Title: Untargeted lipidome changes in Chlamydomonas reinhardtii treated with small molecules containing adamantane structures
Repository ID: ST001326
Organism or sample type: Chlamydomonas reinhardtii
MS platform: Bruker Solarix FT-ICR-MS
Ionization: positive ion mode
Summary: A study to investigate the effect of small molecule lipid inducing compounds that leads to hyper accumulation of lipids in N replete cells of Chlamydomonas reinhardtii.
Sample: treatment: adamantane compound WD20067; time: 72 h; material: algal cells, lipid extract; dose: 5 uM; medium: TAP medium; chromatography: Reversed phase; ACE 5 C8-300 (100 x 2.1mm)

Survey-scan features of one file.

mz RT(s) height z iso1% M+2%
647.401 8 2.1e6 - - -
1928.070 15 3.9e6 - - -
1932.211 18 5.0e6 - - -
647.416 21 2.5e6 - - -
647.867 22 1.9e6 - - -
647.404 24 2.2e6 - - -
647.474 25 2.6e6 - - -
647.508 27 2.2e6 - - -
647.044 28 2.2e6 - - -
647.455 31 2.2e6 - - -
1928.050 33 4.1e6 - - -
647.464 35 2.4e6 - - -
646.997 35 2.1e6 - - -
647.934 35 2.0e6 - - -
1923.916 37 2.9e6 - - -
1940.574 39 4.4e6 - - -
1936.381 43 5.6e6 - - -
647.374 43 2.7e6 - - -
647.841 49 2.1e6 - - -
646.906 49 2.1e6 - - -
647.356 51 2.5e6 - - -
647.825 51 2.2e6 - - -
646.886 51 2.0e6 - - -
647.442 51 1.8e6 - - -
647.958 53 1.9e6 - - -
1928.029 55 4.1e6 - - -
1940.565 55 4.6e6 - - -
1932.202 59 5.0e6 - - -
1936.377 61 5.6e6 - - -
1944.816 62 2.9e6 - - -
647.893 64 2.0e6 - - -
1944.780 66 3.0e6 - - -
646.980 67 1.9e6 - - -
1936.362 71 5.6e6 - - -
1928.032 75 4.1e6 - - -
1923.878 75 3.0e6 - - -
647.457 77 2.7e6 - - -
1928.011 79 4.2e6 - - -
647.402 79 1.9e6 - - -
647.777 84 2.4e6 - - -
647.340 88 2.8e6 - - -
1936.305 94 5.7e6 - - -
1927.973 94 4.2e6 - - -
647.294 94 2.1e6 - - -
647.696 104 1.9e6 - - -
647.254 108 2.3e6 - - -
1940.542 111 4.5e6 - - -
647.426 118 2.6e6 - - -
1936.342 118 5.6e6 - - -
647.494 119 1.8e6 - - -
647.514 126 2.8e6 - - -
647.046 126 2.2e6 - - -
647.983 126 2.0e6 - - -
647.960 134 2.2e6 - - -
1927.958 138 4.3e6 - - -
1932.114 140 5.1e6 - - -
1923.820 140 3.0e6 - - -
647.431 142 2.8e6 - - -
647.902 143 2.1e6 - - -
646.966 143 1.8e6 - - -
1944.696 145 2.9e6 - - -
647.488 147 2.4e6 - - -
647.020 147 1.8e6 - - -
1932.169 152 4.9e6 - - -
1940.533 152 4.4e6 - - -
1928.016 154 4.1e6 - - -
648.027 154 1.9e6 - - -
647.506 158 2.5e6 - - -
647.970 158 2.1e6 - - -
647.449 163 2.6e6 2 84 -
647.915 163 2.1e6 - - -
647.483 164 2.7e6 - - -
647.015 164 2.2e6 - - -
1940.492 164 4.7e6 - - -
648.011 170 1.9e6 - - -
647.026 175 2.1e6 - - -
1923.858 181 3.2e6 - - -
1927.994 187 4.1e6 - - -
1932.140 192 4.9e6 - - -
1940.501 192 4.5e6 - - -
647.690 194 2.7e6 - - -
1927.983 196 4.2e6 - - -
1936.310 197 5.6e6 - - -
1944.713 197 3.0e6 - - -
647.788 198 2.3e6 - - -
1927.950 200 4.3e6 - - -
1923.847 201 3.0e6 - - -
1944.675 202 3.2e6 - - -
1923.812 203 3.0e6 - - -
1936.310 206 5.7e6 - - -
1940.499 210 4.6e6 - - -
1932.136 210 5.1e6 - - -
1927.982 210 4.3e6 - - -
1944.708 211 3.0e6 - - -
1944.679 212 3.0e6 - - -
647.739 216 2.5e6 - - -
1936.280 219 5.6e6 - - -
1927.954 219 4.3e6 - - -
1923.819 221 3.0e6 - - -
1944.702 221 2.9e6 - - -
647.725 222 2.2e6 - - -
1936.304 229 5.6e6 - - -
1940.494 229 4.6e6 - - -
1927.978 230 4.1e6 - - -
648.200 231 2.3e6 - - -
1932.094 235 5.0e6 - - -
1944.665 235 3.0e6 - - -
1923.803 236 3.1e6 - - -
1932.132 237 5.2e6 - - -
1923.842 237 3.1e6 - - -
1940.511 241 4.5e6 - - -
647.843 241 2.3e6 - - -
647.817 242 2.2e6 - - -
648.280 242 1.9e6 - - -
1932.152 243 5.1e6 - - -
1944.702 247 2.9e6 - - -
1936.291 249 5.5e6 - - -
1944.702 253 3.1e6 - - -
1923.848 256 3.1e6 - - -
1927.978 257 4.3e6 - - -
647.609 265 2.5e6 - - -
648.079 265 1.9e6 - - -
1936.302 268 5.7e6 - - -
1932.130 269 5.1e6 - - -
1940.493 271 4.5e6 - - -
648.156 282 2.4e6 - - -
647.215 282 2.2e6 - - -
1936.333 288 5.6e6 - - -
1940.523 288 4.6e6 - - -
1944.732 288 3.0e6 - - -
1928.005 293 4.2e6 - - -
1944.761 300 2.9e6 - - -
647.750 300 2.9e6 - - -
647.282 300 2.4e6 - - -
1923.889 301 3.1e6 - - -
1936.359 304 5.8e6 - - -
1940.551 304 4.9e6 - - -
1928.030 304 4.2e6 - - -
647.054 308 2.0e6 - - -
647.517 309 2.5e6 - - -
647.986 309 2.1e6 - - -
1936.358 317 5.8e6 - - -
1944.759 325 3.2e6 - - -
1928.028 329 4.2e6 - - -
1940.550 331 4.7e6 - - -
647.603 339 2.7e6 - - -
647.391 345 2.5e6 - - -
647.863 347 2.1e6 - - -
1923.908 349 3.1e6 - - -
647.392 353 2.7e6 - - -
647.441 355 2.2e6 - - -
1932.202 357 5.1e6 - - -
1928.047 357 4.3e6 - - -
1936.376 357 5.9e6 - - -
1940.568 357 4.7e6 - - -
647.397 359 2.7e6 - - -
647.867 359 2.2e6 - - -
646.929 360 2.2e6 - - -
1928.061 369 4.2e6 - - -
647.319 374 2.7e6 - - -
647.777 374 2.2e6 - - -
1928.019 375 4.3e6 - - -
1936.347 376 5.8e6 - - -
1932.175 376 5.3e6 - - -
1944.789 380 3.1e6 - - -
1940.540 381 4.7e6 - - -
647.333 381 2.0e6 - - -
647.325 385 2.3e6 - - -
1944.778 390 3.1e6 - - -
1940.538 394 4.8e6 - - -
1928.020 394 4.2e6 - - -
646.858 394 2.2e6 - - -
646.801 394 2.1e6 - - -
647.246 394 2.0e6 - - -
647.268 395 2.7e6 - - -
647.734 395 2.0e6 - - -
1944.747 396 3.1e6 - - -
647.294 398 2.8e6 - - -
646.827 398 2.2e6 - - -
647.763 398 2.1e6 - - -
1936.383 400 5.7e6 - - -
1928.048 400 4.4e6 - - -
1923.917 404 2.9e6 - - -
647.395 404 2.1e6 - - -
1936.390 408 5.7e6 - - -
1923.927 411 2.9e6 - - -
1940.580 412 4.6e6 - - -
1932.216 412 5.1e6 - - -
647.438 413 2.6e6 - - -
647.906 413 2.0e6 - - -
647.926 418 1.9e6 - - -
1936.349 423 5.8e6 - - -
1923.887 423 3.1e6 - - -
1940.539 424 4.7e6 - - -
647.970 428 2.1e6 - - -
1944.747 428 3.0e6 - - -
1932.177 435 5.2e6 - - -
647.426 435 2.5e6 - - -
646.959 435 1.9e6 - - -
647.895 435 1.9e6 - - -
647.407 448 2.7e6 - - -
1936.312 456 5.7e6 - - -
1932.137 459 5.1e6 - - -
1923.848 459 2.9e6 - - -
1936.273 460 5.8e6 - - -
1940.464 462 4.6e6 - - -
647.520 466 2.1e6 - - -
647.476 468 2.0e6 2 85 -
1944.670 469 3.1e6 - - -
1927.914 471 4.1e6 - - -
1936.244 473 5.7e6 - - -
1944.640 473 2.9e6 - - -
646.963 490 2.0e6 - - -
647.301 494 2.4e6 - - -
647.282 496 1.8e6 - - -
647.505 499 1.9e6 - - -
647.515 502 2.5e6 - - -
647.442 504 2.0e6 - - -
1927.950 506 4.3e6 - - -
1923.827 506 3.1e6 - - -
1944.691 506 2.9e6 - - -
646.974 512 2.2e6 - - -
647.908 512 2.2e6 - - -
647.419 513 2.0e6 - - -
1940.502 515 4.6e6 - - -
1923.847 516 2.9e6 - - -
647.478 517 3.0e6 - - -
647.946 517 2.2e6 - - -
1927.987 519 4.0e6 - - -
1944.717 519 3.1e6 - - -
1936.314 521 5.7e6 - - -
1923.814 521 3.1e6 - - -
647.026 521 1.9e6 - - -
647.962 521 1.8e6 - - -
1927.953 523 4.2e6 - - -
647.877 526 1.8e6 - - -
1944.708 531 2.9e6 - - -
1936.308 532 5.7e6 - - -
647.439 532 2.7e6 - - -
646.973 532 2.1e6 - - -
1932.138 535 5.1e6 - - -
647.355 547 2.3e6 - - -
647.428 548 1.9e6 - - -
1936.273 553 5.7e6 - - -
1940.462 553 4.6e6 - - -
1932.138 558 5.0e6 - - -
647.243 558 1.9e6 - - -
1923.845 559 3.0e6 - - -
1944.712 559 2.9e6 - - -
1940.475 561 4.6e6 - - -
647.231 567 2.2e6 - - -
647.203 569 2.3e6 - - -
647.671 569 1.9e6 - - -
647.133 575 2.5e6 - - -
647.596 575 1.9e6 - - -
1932.110 581 5.1e6 - - -
647.120 584 2.7e6 - - -
1936.283 586 5.9e6 - - -
647.233 586 2.3e6 - - -
647.216 588 2.5e6 - - -
647.682 588 1.9e6 - - -
1944.685 595 3.0e6 - - -
1936.305 597 5.4e6 - - -
1932.131 597 4.9e6 - - -
1927.976 597 4.0e6 - - -
647.418 597 2.3e6 - - -
1927.942 603 4.1e6 - - -
1923.820 606 2.9e6 - - -
1923.802 614 3.0e6 - - -
1927.908 615 4.3e6 - - -
1932.098 615 5.0e6 - - -
647.012 618 2.8e6 - - -
1940.465 620 4.6e6 - - -
1944.673 623 3.0e6 - - -
1923.791 628 3.0e6 - - -
647.052 630 2.4e6 - - -
1940.541 633 4.5e6 - - -
1928.017 633 4.0e6 - - -
1936.348 633 5.6e6 - - -
647.031 639 2.0e6 - - -
1932.189 643 5.2e6 - - -
1936.352 643 5.7e6 - - -
1928.021 643 4.2e6 - - -
1940.526 647 4.5e6 - - -
1923.866 647 3.0e6 - - -
1932.160 649 4.9e6 - - -
1928.037 652 4.1e6 - - -
1940.558 654 4.6e6 - - -
1932.192 655 5.1e6 - - -
647.082 655 2.9e6 - - -
1923.898 655 2.8e6 - - -
647.548 655 2.1e6 - - -
647.507 655 2.1e6 - - -
1936.366 656 5.7e6 - - -
1932.162 663 5.0e6 - - -
647.473 663 1.8e6 - - -
647.043 664 2.2e6 - - -
1928.019 668 4.2e6 - - -
647.545 672 1.9e6 - - -
1940.511 674 4.7e6 - - -
647.123 676 2.5e6 - - -
646.657 676 2.0e6 - - -
647.592 676 1.9e6 - - -
1944.729 677 3.1e6 - - -
647.613 678 2.0e6 - - -
1923.854 679 2.9e6 - - -
1936.317 681 5.8e6 - - -
646.996 686 2.5e6 - - -
647.092 686 2.0e6 - - -
647.012 687 2.1e6 - - -
647.484 687 1.9e6 - - -
1923.916 690 2.9e6 - - -
647.043 692 2.3e6 - - -
1944.757 694 3.0e6 - - -
646.568 694 2.0e6 - - -
1936.357 696 5.7e6 - - -
1940.546 696 4.9e6 - - -
1923.886 696 3.1e6 - - -
647.574 702 1.8e6 - - -
1936.334 707 5.6e6 - - -
1944.759 709 3.1e6 - - -
647.466 712 1.9e6 - - -
1932.179 714 5.2e6 - - -
1940.550 714 4.6e6 - - -
647.067 714 2.6e6 - - -
646.605 714 2.0e6 - - -
647.159 720 1.9e6 - - -
1928.026 728 4.2e6 - - -
1936.366 728 5.7e6 - - -
1940.580 732 4.6e6 - - -
1928.055 736 4.2e6 - - -
1936.391 739 5.7e6 - - -
647.121 739 2.4e6 - - -
646.654 739 1.9e6 - - -
1932.203 740 5.2e6 - - -
1944.795 748 3.0e6 - - -
1940.588 748 4.5e6 - - -
1928.064 751 4.3e6 - - -
1923.957 754 2.9e6 - - -
647.544 755 1.8e6 - - -
647.077 756 2.2e6 - - -
647.565 757 1.9e6 - - -
1944.829 766 2.9e6 - - -
647.017 766 2.7e6 - - -
1928.090 767 4.3e6 - - -
647.485 767 2.1e6 - - -
766.285 768 1.9e6 - - -
1923.953 769 2.9e6 - - -
1936.423 770 5.7e6 - - -
1932.248 770 5.1e6 - - -
1923.933 772 3.0e6 - - -
647.460 773 2.1e6 - - -
1940.620 780 4.7e6 - - -
647.001 780 2.1e6 - - -
1932.247 781 5.3e6 - - -
647.084 783 3.0e6 - - -
1936.433 786 5.9e6 - - -
1928.097 786 4.4e6 - - -
1923.960 786 3.0e6 - - -
1923.921 791 3.1e6 - - -
1944.792 793 2.9e6 - - -
1944.819 796 3.0e6 - - -
1928.070 797 4.4e6 - - -
1940.601 801 4.7e6 - - -
1923.942 801 2.9e6 - - -
1928.073 807 4.4e6 - - -
1936.399 810 6.0e6 - - -
1944.810 811 2.9e6 - - -
1940.594 812 4.7e6 - - -
1932.235 813 5.2e6 - - -
1923.932 813 2.9e6 - - -
1940.610 816 4.6e6 - - -
647.314 818 2.7e6 - - -
647.781 818 2.2e6 - - -
1923.920 823 3.1e6 - - -
1944.795 828 3.0e6 - - -
1944.774 845 3.1e6 - - -
1928.033 851 4.4e6 - - -
1932.192 853 5.4e6 - - -
647.777 855 2.1e6 - - -
1944.771 855 2.9e6 - - -
646.896 863 1.8e6 - - -
1940.536 863 4.8e6 - - -
647.364 868 2.7e6 - - -
1944.733 870 2.9e6 - - -
1932.154 871 5.2e6 - - -
1932.176 876 5.1e6 - - -
1936.350 877 5.8e6 - - -
1944.755 877 3.0e6 - - -
647.438 877 2.1e6 - - -
1923.845 881 2.9e6 - - -
1927.979 883 4.1e6 - - -
647.523 887 2.4e6 - - -
1936.324 893 5.7e6 - - -
647.518 897 2.7e6 - - -
1923.819 901 3.2e6 - - -
766.481 904 3.1e6 - - -
810.502 905 3.1e6 1 47 -
678.439 905 3.0e6 - - -
766.399 905 2.3e6 - - -
